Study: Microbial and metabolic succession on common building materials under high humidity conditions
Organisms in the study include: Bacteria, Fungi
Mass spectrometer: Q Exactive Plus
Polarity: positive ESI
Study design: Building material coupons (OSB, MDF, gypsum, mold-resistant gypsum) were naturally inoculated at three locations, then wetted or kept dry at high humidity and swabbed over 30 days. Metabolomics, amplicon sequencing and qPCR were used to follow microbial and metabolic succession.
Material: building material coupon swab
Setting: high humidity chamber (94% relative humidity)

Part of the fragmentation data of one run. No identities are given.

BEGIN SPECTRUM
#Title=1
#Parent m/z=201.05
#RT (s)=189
idx	Product m/z	int
1	55.0556	25
2	57.0713	24
3	69.0352	48
4	69.0714	24
5	81.0350	23
6	85.0301	23
7	88.0775	46
8	102.0931	25
9	104.1088	72
10	136.9331	69
11	154.9436	100
12	159.0461	34
13	172.9540	36
14	184.0662	68
END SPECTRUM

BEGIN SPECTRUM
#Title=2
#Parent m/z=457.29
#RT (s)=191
idx	Product m/z	int
1	69.0350	6
2	85.0301	24
3	88.0412	16
4	97.0304	6
5	98.9861	18
6	113.8755	5
7	145.0535	5
8	180.9075	6
9	242.8649	8
10	260.8744	100
11	261.8766	15
12	278.8847	59
13	279.8855	7
14	358.8514	16
END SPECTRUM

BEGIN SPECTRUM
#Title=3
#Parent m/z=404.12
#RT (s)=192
idx	Product m/z	int
1	69.0350	20
2	84.0824	9
3	149.0468	100
4	150.0474	28
5	151.0262	38
6	151.0438	17
7	167.0574	9
8	170.9163	25
9	212.9268	24
10	304.9740	75
11	360.2392	49
12	361.2435	70
13	362.2413	35
14	372.1012	20
END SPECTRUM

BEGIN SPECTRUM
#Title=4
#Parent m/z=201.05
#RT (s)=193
idx	Product m/z	int
1	57.0713	25
2	67.0557	25
3	69.0351	47
4	74.0614	21
5	81.0349	19
6	88.0773	57
7	98.9859	43
8	102.0930	32
9	104.1087	71
10	136.9328	73
11	154.9435	100
12	159.0460	22
13	172.9543	35
14	184.0658	73
END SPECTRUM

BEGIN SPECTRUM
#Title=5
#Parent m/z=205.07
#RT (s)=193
idx	Product m/z	int
1	60.0822	19
2	72.8789	4
3	85.0302	100
4	149.0258	21
END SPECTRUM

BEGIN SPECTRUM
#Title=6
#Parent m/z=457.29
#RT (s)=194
idx	Product m/z	int
1	69.0352	8
2	85.0300	42
3	88.0411	9
4	97.0302	7
5	98.9859	23
6	109.0309	6
7	180.9075	10
8	242.8640	22
9	260.8735	100
10	261.8765	19
11	278.8840	77
12	358.8528	26
13	445.9493	6
14	455.5220	7
END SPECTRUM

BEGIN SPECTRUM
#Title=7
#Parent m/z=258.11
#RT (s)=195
idx	Product m/z	int
1	60.0824	10
2	86.0982	20
3	104.1087	100
4	125.0015	22
5	184.0750	7
6	258.1126	13
END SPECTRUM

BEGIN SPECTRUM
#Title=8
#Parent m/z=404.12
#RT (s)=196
idx	Product m/z	int
1	69.0351	25
2	149.0468	100
3	150.0470	32
4	151.0255	57
5	151.0433	17
6	152.0261	9
7	170.9164	33
8	212.9278	30
9	226.9424	8
10	304.9751	69
11	360.2403	36
12	361.2449	41
13	362.2430	11
14	372.1003	9
END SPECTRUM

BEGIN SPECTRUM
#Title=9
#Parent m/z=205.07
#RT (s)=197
idx	Product m/z	int
1	60.0822	18
2	72.8811	4
3	85.0301	100
4	136.9331	7
5	149.0250	8
END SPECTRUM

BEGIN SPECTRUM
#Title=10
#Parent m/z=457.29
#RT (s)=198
idx	Product m/z	int
1	85.0301	24
2	88.0410	10
3	97.0304	7
4	98.9859	16
5	242.8643	9
6	260.8739	100
7	261.8760	25
8	278.8845	71
9	279.2524	5
10	279.8856	8
11	358.8516	22
12	359.8543	6
13	450.2442	6
14	454.4767	5
END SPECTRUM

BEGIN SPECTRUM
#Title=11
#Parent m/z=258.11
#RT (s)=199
idx	Product m/z	int
1	60.0824	14
2	86.0982	23
3	104.1087	100
4	125.0015	22
5	184.0759	8
6	258.1133	12
END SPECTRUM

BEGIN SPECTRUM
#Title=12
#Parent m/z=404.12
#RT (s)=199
idx	Product m/z	int
1	69.0350	12
2	132.9601	10
3	149.0468	100
4	150.0468	26
5	151.0260	45
6	151.0436	6
7	152.0262	13
8	167.0577	7
9	170.9159	20
10	212.9278	16
11	304.9752	51
12	360.2396	21
13	361.2428	25
14	362.2403	12
END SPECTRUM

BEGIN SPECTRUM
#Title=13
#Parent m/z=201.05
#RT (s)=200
idx	Product m/z	int
1	55.0557	17
2	57.0713	19
3	67.0557	19
4	69.0351	44
5	83.0507	16
6	88.0774	39
7	98.9860	27
8	104.1088	56
9	108.0460	16
10	136.9329	58
11	154.9435	100
12	159.0464	23
13	172.9540	31
14	184.0661	42
END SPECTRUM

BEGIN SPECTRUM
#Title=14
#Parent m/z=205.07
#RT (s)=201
idx	Product m/z	int
1	60.0822	14
2	85.0301	100
3	86.0334	6
4	118.8605	3
5	136.9332	13
6	149.0250	5
END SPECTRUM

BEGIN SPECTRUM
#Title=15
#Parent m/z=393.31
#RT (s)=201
idx	Product m/z	int
1	60.0458	4
2	72.8811	4
3	98.9859	100
4	104.1087	19
5	136.9327	5
6	149.0256	16
7	150.0291	4
8	262.8730	12
9	301.6873	3
10	388.2631	4
END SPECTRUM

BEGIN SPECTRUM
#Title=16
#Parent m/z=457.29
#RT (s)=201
idx	Product m/z	int
1	85.0303	36
2	88.0411	6
3	97.0303	11
4	98.9859	26
5	113.8730	6
6	127.0416	5
7	145.0513	5
8	242.8652	10
9	260.8745	100
10	261.8756	11
11	278.8846	67
12	358.8511	22
13	373.0106	5
14	455.5232	6
END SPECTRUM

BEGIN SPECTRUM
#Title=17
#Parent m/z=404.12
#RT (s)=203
idx	Product m/z	int
1	69.0352	13
2	132.9603	17
3	149.0469	100
4	150.0468	28
5	151.0261	60
6	151.0441	18
7	152.0258	18
8	167.0583	15
9	170.9165	38
10	212.9269	25
11	304.9750	67
12	360.2407	29
13	361.2417	35
14	362.2407	15
END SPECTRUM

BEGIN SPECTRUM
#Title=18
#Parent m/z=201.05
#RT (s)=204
idx	Product m/z	int
1	55.0557	22
2	57.0713	19
3	67.0558	23
4	69.0352	43
5	69.0715	22
6	84.0461	17
7	88.0774	39
8	98.9858	25
9	104.1087	66
10	136.9327	60
11	154.9435	100
12	159.0461	18
13	172.9542	35
14	184.0660	58
END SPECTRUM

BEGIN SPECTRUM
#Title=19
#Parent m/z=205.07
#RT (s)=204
idx	Product m/z	int
1	60.0822	14
2	85.0301	100
3	86.0334	6
4	89.9767	4
5	136.9333	7
6	145.0516	5
7	149.0256	7
8	154.9421	4
END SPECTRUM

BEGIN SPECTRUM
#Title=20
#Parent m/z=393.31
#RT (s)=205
idx	Product m/z	int
1	57.0713	6
2	72.8822	6
3	98.9861	100
4	104.1088	34
5	113.8760	6
6	116.1230	6
7	149.0257	31
8	150.0290	13
9	216.0921	7
10	243.0246	8
11	262.8730	13
12	280.8830	8
13	369.0259	6
14	374.0661	6
END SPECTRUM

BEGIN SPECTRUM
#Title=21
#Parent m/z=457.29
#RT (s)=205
idx	Product m/z	int
1	69.0352	9
2	85.0302	53
3	97.0305	11
4	98.9860	34
5	109.1210	8
6	113.8692	9
7	128.0478	10
8	222.9185	7
9	242.8637	9
10	243.8642	12
11	260.8738	100
12	274.1577	8
13	278.8849	49
14	358.8532	13
END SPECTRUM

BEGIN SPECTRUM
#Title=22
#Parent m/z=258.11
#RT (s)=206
idx	Product m/z	int
1	60.0823	5
2	86.0979	17
3	104.1087	100
4	125.0014	14
5	184.0754	4
END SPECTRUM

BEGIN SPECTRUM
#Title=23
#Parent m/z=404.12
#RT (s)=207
idx	Product m/z	int
1	69.0351	11
2	132.9602	22
3	149.0470	100
4	150.0466	39
5	151.0262	56
6	151.0433	18
7	152.0267	9
8	170.9163	47
9	170.9766	9
10	212.9263	34
11	304.9746	86
12	360.2418	32
13	361.2420	46
14	362.2422	12
END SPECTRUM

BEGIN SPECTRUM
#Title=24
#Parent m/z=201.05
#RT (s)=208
idx	Product m/z	int
1	55.0558	14
2	57.0715	28
3	67.0558	15
4	69.0351	44
5	69.0716	15
6	84.0463	26
7	85.0304	14
8	88.0774	32
9	98.9860	24
10	104.1088	54
11	136.9331	100
12	154.9438	80
13	172.9551	31
14	184.0667	33
END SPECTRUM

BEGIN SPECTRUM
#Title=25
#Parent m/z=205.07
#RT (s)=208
idx	Product m/z	int
1	60.0823	14
2	85.0301	100
3	86.0334	8
4	136.9330	11
5	145.0515	3
6	149.0252	14
END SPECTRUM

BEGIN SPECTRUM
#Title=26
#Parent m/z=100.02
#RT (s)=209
idx	Product m/z	int
1	53.0401	7
2	55.0557	32
3	58.0781	5
4	69.0351	100
5	70.0383	7
6	70.8910	4
7	71.0507	7
8	72.8769	5
9	81.0715	8
10	83.0510	6
11	83.0871	9
12	89.9676	4
END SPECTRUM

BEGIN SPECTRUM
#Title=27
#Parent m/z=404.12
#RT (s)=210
idx	Product m/z	int
1	114.9495	10
2	132.9600	18
3	149.0465	100
4	150.0462	30
5	151.0257	63
6	151.0438	14
7	152.0267	21
8	167.0570	9
9	170.9163	30
10	212.9272	9
11	304.9745	76
12	360.2415	22
13	361.2427	30
14	372.1010	8
END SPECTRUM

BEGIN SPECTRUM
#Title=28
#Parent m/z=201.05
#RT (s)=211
idx	Product m/z	int
1	55.0556	21
2	57.0714	25
3	69.0351	44
4	81.0716	21
5	88.0775	60
6	98.9859	40
7	102.0929	38
8	104.1088	55
9	108.0460	22
10	136.9328	92
11	154.9437	100
12	159.0463	21
13	172.9548	32
14	184.0657	51
END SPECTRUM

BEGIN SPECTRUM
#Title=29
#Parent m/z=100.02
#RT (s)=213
idx	Product m/z	int
1	53.0400	5
2	55.0556	23
3	57.0350	6
4	69.0351	100
5	70.0384	5
6	71.0508	8
7	81.0349	5
8	81.0715	10
9	83.0507	6
10	83.0873	6
END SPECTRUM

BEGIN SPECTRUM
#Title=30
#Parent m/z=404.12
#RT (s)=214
idx	Product m/z	int
1	97.0303	33
2	98.9859	35
3	149.0468	100
4	150.0462	33
5	151.0259	55
6	151.0437	18
7	152.0269	9
8	170.9165	29
9	212.9274	18
10	304.9752	48
11	360.2427	21
12	361.2435	26
13	362.2407	10
14	372.0975	9
END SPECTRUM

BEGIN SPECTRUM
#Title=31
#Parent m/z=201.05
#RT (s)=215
idx	Product m/z	int
1	55.0556	29
2	67.0558	25
3	69.0351	61
4	69.0714	33
5	74.0618	22
6	85.0299	24
7	88.0774	48
8	98.9772	25
9	98.9861	37
10	104.1087	78
11	136.9329	100
12	154.9436	99
13	172.9546	49
14	184.0659	72
END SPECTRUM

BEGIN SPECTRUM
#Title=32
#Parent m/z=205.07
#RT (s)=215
idx	Product m/z	int
1	60.0823	9
2	80.0441	3
3	80.9786	3
4	85.0302	100
5	89.9773	4
6	99.0487	3
7	113.8779	5
8	117.9046	4
9	136.1382	5
10	136.9333	6
11	149.0257	16
12	156.9212	4
END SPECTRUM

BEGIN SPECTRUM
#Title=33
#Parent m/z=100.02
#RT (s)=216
idx	Product m/z	int
1	53.0398	6
2	55.0194	6
3	55.0558	10
4	58.0667	7
5	69.0352	100
6	70.0386	9
7	81.0714	6
END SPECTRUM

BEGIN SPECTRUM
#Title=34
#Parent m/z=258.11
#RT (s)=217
idx	Product m/z	int
1	60.0823	8
2	86.0982	19
3	104.1087	100
4	125.0017	15
5	184.0764	6
6	258.1127	15
END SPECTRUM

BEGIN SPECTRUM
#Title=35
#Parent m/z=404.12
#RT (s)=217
idx	Product m/z	int
1	69.0351	9
2	97.0303	56
3	98.9859	84
4	112.0523	14
5	149.0468	100
6	150.0470	22
7	151.0260	62
8	151.0439	21
9	167.0578	8
10	173.0237	18
11	304.9742	13
12	360.2423	15
13	361.2455	29
14	372.1011	9
END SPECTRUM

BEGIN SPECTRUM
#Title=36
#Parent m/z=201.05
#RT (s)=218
idx	Product m/z	int
1	57.0712	38
2	67.0558	20
3	69.0351	84
4	69.0714	35
5	81.0712	22
6	85.0301	20
7	88.0775	45
8	98.9859	61
9	102.0930	20
10	104.1089	93
11	136.9329	78
12	154.9436	100
13	172.9539	22
14	184.0662	96
END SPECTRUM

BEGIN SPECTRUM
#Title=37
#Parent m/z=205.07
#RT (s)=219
idx	Product m/z	int
1	60.0824	16
2	85.0301	100
3	86.0334	8
4	136.9332	7
5	149.0253	18
END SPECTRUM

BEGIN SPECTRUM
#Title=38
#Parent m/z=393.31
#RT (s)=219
idx	Product m/z	int
1	84.0461	100
2	98.9859	84
3	102.0567	17
4	104.1088	7
5	115.1250	7
6	130.0517	61
7	136.9328	8
8	147.0781	20
9	148.0627	33
10	149.0254	22
11	150.0282	6
12	154.9436	5
13	173.0237	20
14	247.0612	16
END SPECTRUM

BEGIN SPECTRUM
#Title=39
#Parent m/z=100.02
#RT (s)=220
idx	Product m/z	int
1	55.0194	10
2	55.0558	14
3	69.0351	100
4	71.0506	9
5	72.8801	10
6	81.0718	12
7	83.0506	20
END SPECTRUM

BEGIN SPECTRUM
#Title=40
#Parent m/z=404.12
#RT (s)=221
idx	Product m/z	int
1	57.0350	7
2	69.0352	8
3	97.0304	68
4	98.9860	82
5	112.0525	23
6	149.0468	100
7	150.0472	27
8	151.0263	32
9	151.0441	15
10	167.0578	8
11	173.0234	18
12	360.2403	29
13	361.2432	46
14	362.2421	9
END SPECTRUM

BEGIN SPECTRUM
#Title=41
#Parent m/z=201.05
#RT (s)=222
idx	Product m/z	int
1	57.0713	47
2	67.0557	50
3	69.0351	81
4	69.0714	24
5	81.0350	40
6	81.0715	37
7	85.0300	40
8	88.0775	100
9	98.9860	73
10	102.0929	46
11	104.1085	63
12	136.9327	45
13	154.9438	67
14	184.0659	89
END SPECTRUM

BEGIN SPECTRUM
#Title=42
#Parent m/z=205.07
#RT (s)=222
idx	Product m/z	int
1	60.0822	8
2	62.8839	3
3	72.8827	4
4	81.0250	3
5	85.0301	100
6	100.9702	3
7	113.8780	5
8	149.0254	15
9	151.0109	4
END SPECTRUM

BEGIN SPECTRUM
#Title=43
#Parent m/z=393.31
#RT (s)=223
idx	Product m/z	int
1	84.0461	100
2	98.9859	88
3	102.0566	18
4	130.0518	62
5	136.9334	6
6	147.0780	28
7	148.0621	56
8	149.0255	16
9	150.0278	4
10	154.9431	6
11	173.0233	19
12	247.0598	28
END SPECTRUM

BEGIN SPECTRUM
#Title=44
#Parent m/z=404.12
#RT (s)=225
idx	Product m/z	int
1	69.0350	9
2	97.0301	72
3	98.9859	100
4	112.0523	25
5	136.9328	18
6	149.0468	88
7	150.0468	21
8	151.0260	48
9	151.0432	9
10	152.0269	8
11	173.0233	11
12	360.2419	30
13	361.2435	49
14	372.0999	6
END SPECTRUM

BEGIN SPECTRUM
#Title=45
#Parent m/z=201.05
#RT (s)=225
idx	Product m/z	int
1	57.0714	27
2	67.0557	25
3	69.0351	100
4	69.0715	28
5	81.0718	23
6	83.0508	22
7	84.0462	21
8	88.0774	90
9	98.9860	69
10	104.1088	60
11	136.9332	75
12	154.9441	58
13	182.9755	69
14	184.0666	69
END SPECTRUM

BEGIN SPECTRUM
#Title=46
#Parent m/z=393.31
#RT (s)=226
idx	Product m/z	int
1	84.0462	94
2	84.0827	6
3	98.9860	100
4	102.0566	21
5	104.1093	4
6	130.0518	69
7	136.9327	6
8	147.0785	29
9	148.0625	44
10	149.0254	16
11	150.0292	6
12	173.0235	14
13	247.0604	28
14	344.8335	5
END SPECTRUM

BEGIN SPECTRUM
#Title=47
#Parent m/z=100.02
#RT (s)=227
idx	Product m/z	int
1	55.0557	16
2	69.0352	100
3	70.0386	5
4	71.0506	4
5	72.8811	4
6	80.9752	6
7	81.0719	4
8	83.0509	14
9	83.0872	9
10	89.9784	4
END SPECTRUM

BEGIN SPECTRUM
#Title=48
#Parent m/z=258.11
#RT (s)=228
idx	Product m/z	int
1	60.0823	9
2	86.0981	15
3	104.1088	100
4	125.0016	22
5	184.0765	4
6	258.1134	12
END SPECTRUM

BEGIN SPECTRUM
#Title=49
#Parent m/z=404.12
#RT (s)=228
idx	Product m/z	int
1	97.0301	38
2	98.9860	71
3	112.0522	22
4	149.0468	100
5	150.0469	27
6	151.0261	33
7	151.0442	19
8	153.0231	5
9	167.0577	12
10	173.0234	18
11	250.8839	5
12	360.2412	29
13	361.2433	44
14	362.2421	14
END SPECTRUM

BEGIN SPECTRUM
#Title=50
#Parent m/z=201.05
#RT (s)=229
idx	Product m/z	int
1	55.0559	24
2	67.0558	25
3	69.0351	30
4	69.0715	24
5	74.0615	29
6	81.0352	25
7	84.0463	21
8	88.0774	74
9	98.9861	87
10	104.1088	30
11	136.9327	100
12	154.9438	31
13	164.9652	26
14	182.9757	87
END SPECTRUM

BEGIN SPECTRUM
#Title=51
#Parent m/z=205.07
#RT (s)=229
idx	Product m/z	int
1	57.0714	4
2	60.0822	14
3	85.0302	100
4	136.9326	4
5	149.0253	31
6	154.9436	4
END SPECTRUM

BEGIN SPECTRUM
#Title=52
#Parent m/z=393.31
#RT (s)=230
idx	Product m/z	int
1	84.0461	100
2	84.0825	6
3	97.0303	7
4	98.9859	93
5	102.0568	20
6	130.0517	86
7	136.9330	6
8	147.0780	28
9	148.0622	46
10	149.0249	28
11	150.0285	5
12	152.0591	22
13	173.0236	19
14	247.0609	30
END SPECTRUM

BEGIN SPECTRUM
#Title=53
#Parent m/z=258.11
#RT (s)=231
idx	Product m/z	int
1	60.0823	4
2	86.0980	12
3	104.1088	100
4	125.0016	15
5	258.1129	21
END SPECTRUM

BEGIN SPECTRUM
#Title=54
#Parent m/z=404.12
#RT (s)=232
idx	Product m/z	int
1	89.9754	5
2	97.0303	37
3	98.9858	80
4	112.0524	41
5	149.0468	100
6	150.0477	29
7	151.0261	43
8	151.0435	11
9	152.0275	5
10	173.0226	10
11	250.8824	10
12	360.2414	41
13	361.2422	33
14	362.2398	7
END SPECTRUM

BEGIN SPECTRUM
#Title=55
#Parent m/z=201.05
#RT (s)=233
idx	Product m/z	int
1	57.0713	3
2	69.0351	3
3	74.0616	4
4	88.0776	6
5	98.9859	100
6	102.0931	3
7	127.0172	17
8	136.9329	5
9	154.9438	4
10	182.9752	6
END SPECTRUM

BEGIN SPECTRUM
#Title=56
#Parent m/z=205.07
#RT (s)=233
idx	Product m/z	int
1	57.0713	5
2	60.0823	11
3	85.0301	100
4	89.9776	6
5	102.8809	5
6	113.8743	6
7	116.0137	5
8	149.0255	32
END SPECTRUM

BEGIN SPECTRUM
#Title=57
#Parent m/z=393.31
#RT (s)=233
idx	Product m/z	int
1	84.0462	100
2	97.0302	15
3	98.9860	87
4	102.0566	8
5	130.0518	56
6	135.0318	4
7	136.9323	5
8	147.0783	22
9	148.0624	49
10	149.0251	31
11	150.0283	6
12	152.0585	51
13	173.0233	15
14	247.0612	29
END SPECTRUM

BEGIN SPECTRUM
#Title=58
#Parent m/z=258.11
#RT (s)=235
idx	Product m/z	int
1	60.0824	7
2	86.0982	13
3	104.1088	100
4	105.1122	3
5	125.0016	15
6	184.0758	6
7	258.1126	24
END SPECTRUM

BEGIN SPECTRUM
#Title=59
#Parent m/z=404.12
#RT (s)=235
idx	Product m/z	int
1	97.0302	19
2	98.9858	45
3	112.0522	54
4	149.0467	100
5	150.0463	33
6	151.0263	39
7	151.0441	22
8	152.0257	8
9	167.0580	8
10	169.0371	7
11	250.8834	24
12	306.9443	7
13	360.2419	24
14	361.2444	25
END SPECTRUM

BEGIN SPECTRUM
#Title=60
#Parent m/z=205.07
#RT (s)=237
idx	Product m/z	int
1	57.0713	8
2	60.0459	6
3	60.0822	14
4	85.0301	100
5	149.0251	33
END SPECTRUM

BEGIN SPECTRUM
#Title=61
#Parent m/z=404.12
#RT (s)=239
idx	Product m/z	int
1	72.8804	6
2	97.0302	17
3	98.9859	36
4	112.0523	58
5	136.0642	7
6	149.0467	100
7	150.0476	30
8	151.0260	46
9	151.0441	17
10	250.8841	7
11	360.2409	37
12	361.2405	35
13	362.2394	10
14	372.1010	8
END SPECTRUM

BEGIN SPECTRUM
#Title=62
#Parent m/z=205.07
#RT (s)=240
idx	Product m/z	int
1	60.0823	12
2	65.0283	4
3	65.9318	4
4	85.0300	100
5	86.0336	6
6	149.0253	32
7	192.9666	6
END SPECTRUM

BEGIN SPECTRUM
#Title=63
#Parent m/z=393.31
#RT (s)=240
idx	Product m/z	int
1	84.0462	56
2	86.0977	6
3	97.0303	27
4	98.9859	61
5	104.1090	9
6	126.1079	6
7	130.0516	49
8	136.0637	8
9	148.0624	35
10	149.0255	42
11	150.0282	9
12	152.0587	100
13	154.9444	8
14	167.0581	6
END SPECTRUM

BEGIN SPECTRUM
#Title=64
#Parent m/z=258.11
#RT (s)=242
idx	Product m/z	int
1	60.0822	10
2	86.0981	19
3	98.9861	4
4	104.1087	100
5	125.0016	27
6	184.0760	5
END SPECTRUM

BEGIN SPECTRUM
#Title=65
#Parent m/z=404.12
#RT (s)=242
idx	Product m/z	int
1	97.0300	22
2	98.9857	30
3	112.0522	56
4	136.0633	7
5	149.0467	100
6	150.0474	29
7	151.0265	43
8	151.0435	21
9	152.0261	22
10	153.0234	7
11	250.8827	10
12	360.2407	10
13	361.2432	30
14	362.2404	8
END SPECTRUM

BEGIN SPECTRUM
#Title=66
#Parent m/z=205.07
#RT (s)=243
idx	Product m/z	int
1	57.0713	4
2	60.0459	5
3	60.0825	16
4	85.0301	100
5	86.0333	4
6	136.9330	5
7	145.0516	4
8	149.0254	33
9	205.0699	9
END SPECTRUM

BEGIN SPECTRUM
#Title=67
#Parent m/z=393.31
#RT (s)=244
idx	Product m/z	int
1	84.0460	37
2	89.9778	10
3	97.0304	16
4	98.9860	33
5	113.8789	8
6	130.0517	14
7	136.0637	12
8	148.0625	7
9	149.0253	35
10	150.0287	15
11	152.0587	100
12	167.1013	8
13	245.8806	8
14	367.4384	9
END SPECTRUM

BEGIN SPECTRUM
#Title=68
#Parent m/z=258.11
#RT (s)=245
idx	Product m/z	int
1	60.0822	10
2	86.0981	21
3	98.9858	3
4	104.1087	100
5	125.0016	21
6	184.0763	8
7	258.1125	14
END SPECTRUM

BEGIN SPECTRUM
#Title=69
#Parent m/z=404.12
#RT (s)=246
idx	Product m/z	int
1	97.0301	9
2	98.9860	15
3	112.0524	52
4	149.0467	100
5	150.0465	36
6	151.0257	45
7	151.0439	21
8	152.0258	6
9	167.0575	9
10	250.8848	17
11	360.2424	22
12	361.2425	28
13	362.2446	7
14	372.1024	5
END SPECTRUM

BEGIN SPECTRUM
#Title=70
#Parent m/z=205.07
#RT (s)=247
idx	Product m/z	int
1	55.0768	3
2	60.0461	4
3	60.0823	9
4	85.0301	100
5	89.9749	5
6	99.0702	3
7	113.8768	6
8	121.0303	5
9	136.9328	5
10	149.0253	31
11	167.0897	4
12	175.8089	4
13	205.0681	5
END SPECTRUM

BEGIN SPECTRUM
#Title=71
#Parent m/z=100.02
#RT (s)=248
idx	Product m/z	int
1	53.0400	7
2	55.0557	20
3	66.9347	7
4	69.0352	100
5	72.8810	8
6	81.0718	13
7	83.0512	10
8	89.9780	9
END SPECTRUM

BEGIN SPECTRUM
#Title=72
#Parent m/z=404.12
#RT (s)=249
idx	Product m/z	int
1	97.0302	7
2	98.9858	5
3	112.0526	38
4	136.0638	17
5	149.0469	100
6	150.0465	29
7	151.0262	44
8	151.0442	17
9	152.0268	9
10	167.0574	7
11	360.2428	20
12	361.2438	37
13	362.2410	8
14	372.0961	6
END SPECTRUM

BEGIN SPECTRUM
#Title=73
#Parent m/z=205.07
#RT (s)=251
idx	Product m/z	int
1	52.9693	5
2	57.0715	13
3	60.0823	9
4	85.0303	100
5	86.0338	8
6	149.0254	38
7	205.0689	8
END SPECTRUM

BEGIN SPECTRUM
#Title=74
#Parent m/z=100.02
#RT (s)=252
idx	Product m/z	int
1	55.0194	8
2	55.0557	14
3	57.0351	6
4	69.0352	100
5	71.0507	8
6	79.0558	7
7	81.0715	15
8	82.9784	6
9	83.0507	15
END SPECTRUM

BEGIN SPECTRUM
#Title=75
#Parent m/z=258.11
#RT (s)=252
idx	Product m/z	int
1	60.0823	12
2	86.0982	21
3	104.1088	100
4	125.0016	19
5	184.0759	7
6	258.1132	13
END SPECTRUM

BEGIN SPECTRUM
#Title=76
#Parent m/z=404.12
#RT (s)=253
idx	Product m/z	int
1	97.0306	11
2	112.0524	37
3	136.0637	18
4	149.0469	100
5	150.0468	26
6	151.0259	59
7	151.0441	17
8	152.0261	15
9	153.0226	7
10	167.0579	14
11	169.0367	7
12	360.2409	35
13	361.2445	27
14	362.2413	7
END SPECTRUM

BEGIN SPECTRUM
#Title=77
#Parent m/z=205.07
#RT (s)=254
idx	Product m/z	int
1	51.0209	4
2	60.0823	9
3	60.0926	5
4	65.0160	5
5	72.8814	6
6	85.0302	100
7	93.9419	4
8	113.8748	5
9	136.9325	6
10	149.0253	45
11	205.0710	6
END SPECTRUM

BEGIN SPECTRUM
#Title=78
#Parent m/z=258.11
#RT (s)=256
idx	Product m/z	int
1	60.0822	13
2	86.0982	25
3	104.1087	100
4	125.0014	26
5	184.0764	3
6	258.1112	14
END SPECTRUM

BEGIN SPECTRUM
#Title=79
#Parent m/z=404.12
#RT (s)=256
idx	Product m/z	int
1	89.9754	4
2	97.0302	17
3	112.0522	38
4	136.0636	18
5	139.0948	4
6	149.0466	100
7	150.0465	28
8	151.0259	43
9	151.0441	24
10	152.0273	4
11	167.0577	9
12	360.2407	37
13	361.2433	33
14	372.1015	5
END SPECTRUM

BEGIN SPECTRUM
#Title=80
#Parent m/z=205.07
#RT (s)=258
idx	Product m/z	int
1	57.0712	4
2	60.0458	4
3	60.0823	9
4	85.0301	100
5	89.9746	5
6	93.0707	5
7	98.0625	5
8	113.8746	5
9	136.9331	6
10	149.0251	31
11	184.2084	5
12	184.7948	7
13	205.0719	6
END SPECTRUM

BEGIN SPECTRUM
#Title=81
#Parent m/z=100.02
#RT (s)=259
idx	Product m/z	int
1	53.0401	6
2	55.0557	25
3	59.0505	5
4	69.0351	100
5	70.0385	18
6	71.0508	5
7	72.8816	5
8	79.0556	5
9	81.0715	18
10	83.0508	18
11	83.0873	7
12	89.9760	5
END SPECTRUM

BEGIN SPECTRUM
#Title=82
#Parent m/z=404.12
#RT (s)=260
idx	Product m/z	int
1	89.9744	7
2	97.0304	10
3	112.0524	60
4	136.0637	36
5	149.0470	100
6	150.0474	27
7	151.0262	40
8	151.0437	12
9	152.0262	8
10	167.0581	11
11	193.2431	6
12	360.2421	35
13	361.2435	49
14	372.1027	9
END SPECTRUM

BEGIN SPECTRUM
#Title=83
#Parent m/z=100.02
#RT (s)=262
idx	Product m/z	int
1	51.0536	5
2	51.0699	6
3	55.0556	33
4	69.0352	100
5	69.9658	6
6	71.0505	6
7	81.0719	9
8	83.0509	32
9	83.0874	10
10	89.9763	9
END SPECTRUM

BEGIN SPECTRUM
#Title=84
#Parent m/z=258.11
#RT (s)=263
idx	Product m/z	int
1	60.0823	13
2	86.0982	27
3	104.1087	100
4	125.0017	24
5	184.0758	10
6	258.1132	9
END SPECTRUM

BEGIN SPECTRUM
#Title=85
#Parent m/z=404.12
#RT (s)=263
idx	Product m/z	int
1	97.0303	12
2	112.0523	58
3	136.0639	28
4	149.0467	100
5	150.0479	28
6	151.0264	38
7	151.0440	26
8	152.0257	6
9	167.0585	8
10	176.8873	6
11	209.7803	6
12	360.2426	46
13	361.2423	45
14	362.2395	23
END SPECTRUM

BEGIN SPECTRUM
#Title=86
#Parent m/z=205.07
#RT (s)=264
idx	Product m/z	int
1	57.0714	6
2	60.0461	6
3	60.0823	21
4	72.8803	4
5	85.0301	100
6	86.0336	4
7	89.9772	3
8	149.0251	36
9	205.0719	5
END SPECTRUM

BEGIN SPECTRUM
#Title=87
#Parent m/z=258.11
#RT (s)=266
idx	Product m/z	int
1	60.0824	5
2	86.0982	14
3	104.1088	100
4	125.0018	13
5	184.0765	4
6	258.1135	26
END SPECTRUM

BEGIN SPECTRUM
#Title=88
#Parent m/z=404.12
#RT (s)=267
idx	Product m/z	int
1	97.0302	15
2	112.0523	40
3	113.8790	6
4	136.0637	18
5	149.0468	100
6	150.0463	31
7	151.0259	49
8	151.0437	19
9	152.0266	17
10	167.0577	5
11	360.2423	25
12	361.2416	28
13	362.2424	4
14	372.1029	7
END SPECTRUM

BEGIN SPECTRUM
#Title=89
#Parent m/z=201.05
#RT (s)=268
idx	Product m/z	int
1	98.9859	100
2	127.0173	20
END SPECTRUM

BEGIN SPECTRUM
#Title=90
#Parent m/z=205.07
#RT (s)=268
idx	Product m/z	int
1	60.0458	5
2	60.0823	26
3	81.9978	3
4	85.0300	100
5	89.9778	5
6	149.0250	46
7	182.2019	6
8	205.0711	16
END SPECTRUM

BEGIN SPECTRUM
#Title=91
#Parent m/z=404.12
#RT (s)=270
idx	Product m/z	int
1	97.0300	24
2	112.0523	45
3	113.8794	6
4	136.0639	20
5	149.0468	100
6	150.0461	37
7	151.0260	29
8	151.0438	23
9	152.0256	6
10	167.0582	6
11	360.2419	50
12	361.2425	68
13	362.2394	25
14	372.1038	18
END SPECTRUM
